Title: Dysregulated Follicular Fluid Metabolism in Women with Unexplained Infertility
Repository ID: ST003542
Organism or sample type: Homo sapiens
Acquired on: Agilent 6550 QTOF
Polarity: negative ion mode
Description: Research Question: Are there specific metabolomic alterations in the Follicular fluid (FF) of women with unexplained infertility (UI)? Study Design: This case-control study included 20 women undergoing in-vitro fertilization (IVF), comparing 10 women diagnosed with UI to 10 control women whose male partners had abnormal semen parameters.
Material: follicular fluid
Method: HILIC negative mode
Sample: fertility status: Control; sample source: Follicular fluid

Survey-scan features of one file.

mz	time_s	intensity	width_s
137.0255	219	4.3e2	13
208.8660	219	3.7e2	13
152.9755	221	4.6e2	25
168.9478	221	3.7e2	18
303.1278	222	9.9e2	9
186.8693	222	6.2e2	11
184.9501	222	4.2e2	11
220.8487	222	4.1e2	9
203.0668	224	5.7e2	22
303.1308	225	8.9e2	15
247.0411	225	5.2e2	9
235.9243	225	5.0e2	38
225.0495	225	4.9e2	10
161.8744	225	4.0e2	10
207.9268	226	9.3e2	18
376.1144	226	3.5e2	5
133.0130	227	5.7e2	22
101.9261	227	3.7e2	5
136.8643	228	1.1e3	11
165.8386	229	6.9e2	23
170.8709	229	3.2e2	6
263.8461	230	5.1e2	16
161.9472	230	4.4e2	17
198.8861	230	4.2e2	10
264.9891	231	4.5e2	14
136.9159	232	4.4e2	29
413.6479	232	3.9e2	15
247.0923	233	5.8e2	18
246.9989	233	4.6e2	14
185.0518	233	4.6e2	19
328.0570	233	4.5e2	14
123.0093	233	3.6e2	7
185.0564	236	7.3e2	21
164.9569	236	4.6e2	12
300.0467	236	3.8e2	10
146.9378	237	7.0e2	61
180.9736	238	8.1e2	14
171.0178	238	5.8e2	42
163.0007	238	5.7e2	26
186.8674	238	4.4e2	8
230.9562	238	4.3e2	12
256.8215	239	4.7e2	23
448.0631	239	4.1e2	9
176.9597	239	3.7e2	10
102.9533	239	3.6e2	9
115.0389	240	6.9e2	41
149.0457	240	6.0e2	12
263.8514	240	4.8e2	5
202.8014	240	4.5e2	77
382.0963	241	4.9e2	22
610.0576	241	4.6e2	32
239.0860	241	3.8e2	17
255.2311	242	7.3e2	67
184.8742	242	6.9e2	7
190.9281	242	5.3e2	17
208.9165	242	4.2e2	10
111.0083	242	2.8e2	8
146.0249	244	3.6e2	15
113.0234	244	3.1e2	12
170.9873	245	5.4e2	59
200.9204	247	1.0e3	38
238.0854	247	9.4e2	12
210.9497	247	5.9e2	20
169.8981	247	5.3e2	21
147.0666	247	3.7e2	11
162.9483	250	8.3e2	11
354.0435	250	4.0e2	11
256.9783	250	3.9e2	15
318.9792	250	3.8e2	11
207.0113	252	7.3e2	16
230.1139	252	5.8e2	16
212.1030	252	4.7e2	11
183.8860	252	2.6e2	14
180.9166	254	9.2e2	21
243.9673	254	9.0e2	21
229.9714	254	8.0e2	11
192.9887	254	5.1e2	19
214.9935	254	4.2e2	15
215.0606	254	2.8e2	15
331.0001	255	9.7e2	12
323.0061	255	9.1e2	11
236.9952	255	8.0e2	21
217.0046	255	7.5e2	11
119.0329	255	7.4e2	8
330.9654	255	5.2e2	12
332.9932	255	4.9e2	19
320.9699	255	4.9e2	23
411.6528	255	4.6e2	55
190.9070	256	1.1e3	23
314.9809	256	8.7e2	13
344.9900	256	7.0e2	12
238.9957	256	5.3e2	17
137.0236	256	4.5e2	19
313.0510	258	1.1e3	18
223.0103	258	6.7e2	21
413.6493	258	5.1e2	27
311.0242	258	4.9e2	8
104.9251	258	3.7e2	29
178.9931	260	9.8e2	8
114.0230	260	9.7e2	29
364.9922	260	7.1e2	25
436.1562	260	4.8e2	16
156.9273	260	3.0e2	9
409.6558	260	2.7e2	12
152.9520	262	9.0e2	28
161.8405	262	8.2e2	20
222.8914	262	3.8e2	11
210.9517	263	7.8e2	21
120.8985	263	4.2e2	13
192.9058	263	3.1e2	11
127.0025	264	5.2e2	19
196.9430	264	4.2e2	21
116.9947	265	6.9e2	52
188.9480	265	5.4e2	33
233.0772	265	5.3e2	15
198.9211	266	1.1e3	23
246.9971	266	8.4e2	6
152.9946	266	6.3e2	16
247.0278	266	6.0e2	6
156.9490	266	5.4e2	18
207.0138	266	5.1e2	15
176.9968	267	7.4e2	16
264.9887	267	4.5e2	16
179.0500	268	7.7e2	10
211.0326	268	5.9e2	14
326.9856	268	5.1e2	32
161.8563	270	6.1e2	13
121.0281	270	4.1e2	11
296.9944	270	3.5e2	10
133.0136	272	4.2e2	30
324.9849	272	4.1e2	11
205.0164	273	7.0e2	5
192.9861	273	6.0e2	11
113.0223	274	4.7e2	24
141.8677	274	4.0e2	8
137.0221	274	3.8e2	11
163.0016	275	5.4e2	15
242.9879	275	4.3e2	37
146.9380	276	6.4e2	40
154.8987	277	8.0e2	52
180.9718	277	6.2e2	14
169.8975	277	4.3e2	24
188.9970	277	4.2e2	18
260.9786	277	3.1e2	5
152.9947	278	4.6e2	10
171.8968	278	4.6e2	11
300.9908	278	4.2e2	9
161.9460	278	4.0e2	14
130.9647	279	7.6e2	28
210.9489	279	6.0e2	9
260.0880	279	4.5e2	14
111.0079	279	3.9e2	21
166.9236	280	6.5e2	14
382.1003	280	5.7e2	40
141.8687	280	3.9e2	9
180.9742	281	6.5e2	15
156.9260	281	4.2e2	8
125.0236	281	3.6e2	8
610.0593	283	4.2e2	44
143.8654	283	4.1e2	9
207.9299	286	6.6e2	58
256.9826	286	3.7e2	11
171.0214	287	8.9e2	15
115.0389	287	5.6e2	19
137.0239	287	4.0e2	20
228.9897	288	3.7e2	7
229.9000	289	9.4e2	17
145.9297	289	9.2e2	55
214.0751	289	6.3e2	7
200.9256	289	4.0e2	7
202.0602	289	3.4e2	9
160.9975	290	9.0e2	14
129.0328	290	7.2e2	17
162.9974	290	6.1e2	6
119.9136	290	3.6e2	25
227.9032	291	1.1e3	18
111.0075	291	6.5e2	12
222.9682	291	5.1e2	10
230.9877	291	4.1e2	9
255.2316	292	6.8e2	58
146.8664	292	4.3e2	26
176.0433	292	3.8e2	13
232.9966	293	9.6e2	20
253.0103	293	7.9e2	16
382.0989	293	4.6e2	35
101.0227	293	4.5e2	10
167.8352	295	4.2e2	22
120.8982	295	3.9e2	23
156.8958	297	5.5e2	58
171.8307	297	3.9e2	21
161.8458	298	9.2e2	37
162.9998	298	5.4e2	19
144.8672	299	3.8e2	7
148.9487	299	3.5e2	19
215.8847	300	6.5e2	12
264.9907	301	4.7e2	21
176.8250	302	4.6e2	7
253.8263	304	4.1e2	7
116.9269	304	4.0e2	11
166.9239	306	7.2e2	30
143.8637	307	4.5e2	8
119.0323	308	1.0e3	13
191.0558	308	1.0e3	12
177.8443	308	6.2e2	28
263.8513	308	4.9e2	12
133.0118	309	4.6e2	10
232.7629	309	3.9e2	4
169.8340	310	4.5e2	15
176.0432	311	4.0e2	21
137.0237	312	4.7e2	18
207.8353	313	9.3e2	39
213.8895	313	7.4e2	6
223.8386	313	6.9e2	51
216.9907	313	4.3e2	4
191.0514	314	1.0e3	12
205.8375	314	9.7e2	32
220.8439	314	6.2e2	56
215.8867	314	5.8e2	11
296.9977	314	4.9e2	25
144.8689	314	4.5e2	9
178.9519	316	5.2e2	20
163.0027	316	3.9e2	8
234.7597	316	3.2e2	8
192.9897	318	6.4e2	12
162.0162	318	5.1e2	14
318.9812	318	4.9e2	18
146.9615	318	3.5e2	10
173.8296	318	3.1e2	21
161.9477	319	4.1e2	11
214.9916	319	3.1e2	9
264.9908	320	5.0e2	14
280.9840	320	4.1e2	11
192.9870	321	5.5e2	33
124.8876	322	1.0e3	7
283.2634	322	6.9e2	90
241.9197	322	4.9e2	5
270.9161	322	3.7e2	14
610.0584	322	2.6e2	7
175.9589	323	3.5e2	12
180.9722	324	7.1e2	39
155.8667	324	4.5e2	9
167.8354	324	4.0e2	12
256.8198	325	4.5e2	20
165.0349	326	6.8e2	11
213.0365	326	6.2e2	8
273.9084	326	3.9e2	13
218.9857	326	3.7e2	14
204.9895	327	5.5e2	10
166.9952	327	3.6e2	10
165.0398	328	1.1e3	15
176.9963	328	3.3e2	10
169.8329	330	6.9e2	40
181.8367	330	6.6e2	80
261.8152	330	3.2e2	10
196.9851	331	2.8e2	11
116.9284	332	3.5e2	14
166.9228	335	6.6e2	17
162.0189	335	6.4e2	30
177.8439	335	5.0e2	18
203.0118	335	3.9e2	11
116.9955	336	6.2e2	22
217.8488	336	4.5e2	59
121.0263	336	3.6e2	17
255.2273	337	5.0e2	16
264.9887	337	4.7e2	13
160.9760	337	3.8e2	11
165.8381	337	3.6e2	10
161.8472	338	9.3e2	6
180.9729	339	4.4e2	9
180.9894	339	3.5e2	17
280.9876	339	3.3e2	8
119.9146	339	3.3e2	24
230.7658	339	3.1e2	10
127.0027	342	5.2e2	11
133.0125	343	5.9e2	40
263.8526	343	5.4e2	9
236.1041	343	5.2e2	34
222.8425	343	4.2e2	11
152.9777	345	4.2e2	10
220.1445	345	4.2e2	15
163.0017	346	5.5e2	36
254.9872	346	4.6e2	36
154.9927	346	3.5e2	9
175.9588	346	2.7e2	6
178.9771	347	9.7e2	28
232.7630	348	5.3e2	42
146.9391	349	5.8e2	16
255.2318	350	6.6e2	54
318.9826	350	4.6e2	14
223.8379	354	9.2e2	38
127.0018	354	3.9e2	7
161.8435	355	9.6e2	20
178.9731	356	6.4e2	7
180.9758	356	5.9e2	12
154.9295	356	4.9e2	29
263.8503	356	4.6e2	15
114.9885	356	3.9e2	8
125.0241	356	3.0e2	12
145.0507	357	6.5e2	6
220.8443	357	6.4e2	34
220.1471	357	3.9e2	11
242.9866	357	3.7e2	11
280.9863	357	3.1e2	13
113.0232	359	4.9e2	25
122.0242	359	4.5e2	26
170.9875	360	5.2e2	25
344.9980	360	4.0e2	5
177.8438	361	5.3e2	33
130.0496	363	7.2e2	21
303.9494	363	4.0e2	7
610.0603	363	3.8e2	48
145.9305	364	4.4e2	24
156.8961	364	3.1e2	11
180.9883	366	6.7e2	19
218.9867	366	4.6e2	15
161.8402	367	9.3e2	7
171.0185	367	4.8e2	36
146.9375	367	4.0e2	12
223.8395	368	1.1e3	11
143.1063	368	7.8e2	18
222.8423	368	4.7e2	20
205.8362	369	8.3e2	8
204.9886	369	5.1e2	33
207.9281	369	3.6e2	9
230.9874	370	3.1e2	9
310.1746	371	3.5e2	22
176.8247	374	9.2e2	32
256.9862	374	3.9e2	15
207.8356	375	8.2e2	48
114.9883	375	4.3e2	14
161.9471	375	3.3e2	16
253.8257	377	5.6e2	64
170.9875	378	4.5e2	27
141.8682	378	3.6e2	11
228.9911	378	3.2e2	7
166.8319	379	1.1e3	36
265.8483	379	5.3e2	27
123.0078	379	4.2e2	39
655.2761	380	8.8e2	54
192.9881	380	3.9e2	7
300.9919	381	3.3e2	9
128.0093	381	3.0e2	6
157.8621	382	8.9e2	24
166.9232	383	4.3e2	32
221.1165	383	3.4e2	7
124.8906	383	3.3e2	15
146.9629	383	2.8e2	7
169.0139	385	3.7e2	4
165.8389	385	3.6e2	18
127.0025	387	5.7e2	75
154.9908	387	3.6e2	16
154.9326	387	3.5e2	8
317.9510	389	3.3e2	12
368.0564	390	7.1e2	29
176.0430	391	6.2e2	19
186.8727	391	5.0e2	83
180.9731	392	5.1e2	33
146.0456	392	3.4e2	7
258.8183	393	5.7e2	56
204.9891	393	5.3e2	50
188.9983	393	3.9e2	18
646.2419	395	7.1e2	30
146.9383	395	4.8e2	30
146.0251	395	4.8e2	24
220.8448	396	6.8e2	75
207.8357	396	6.6e2	45
145.9293	396	4.0e2	13
133.0117	397	4.5e2	9
256.8209	398	6.6e2	63
310.1740	398	3.7e2	7
609.2701	399	1.1e3	44
184.8750	399	9.5e2	119
163.0005	399	5.8e2	19
228.9910	399	3.4e2	9
251.0923	401	4.5e2	37
121.0285	401	4.3e2	31
196.9840	401	3.0e2	16
207.1029	402	4.2e2	14
194.9897	402	4.2e2	12
194.0848	404	7.5e2	19
192.9890	404	4.9e2	34
181.8347	404	4.1e2	7
138.8597	405	5.0e2	31
218.9873	405	4.2e2	12
167.8355	405	3.7e2	17
264.9911	406	5.5e2	41
137.0238	406	5.0e2	37
113.0234	407	5.7e2	49
125.0233	407	5.4e2	15
122.0235	407	3.8e2	12
222.8413	410	5.1e2	54
180.9754	412	5.7e2	37
187.0965	414	8.1e2	13
146.9863	414	4.6e2	11
176.0418	414	4.4e2	12
170.9881	415	4.8e2	11
264.9886	415	4.8e2	6
133.0137	417	5.0e2	24
168.9889	417	3.9e2	30
248.9971	417	3.1e2	11
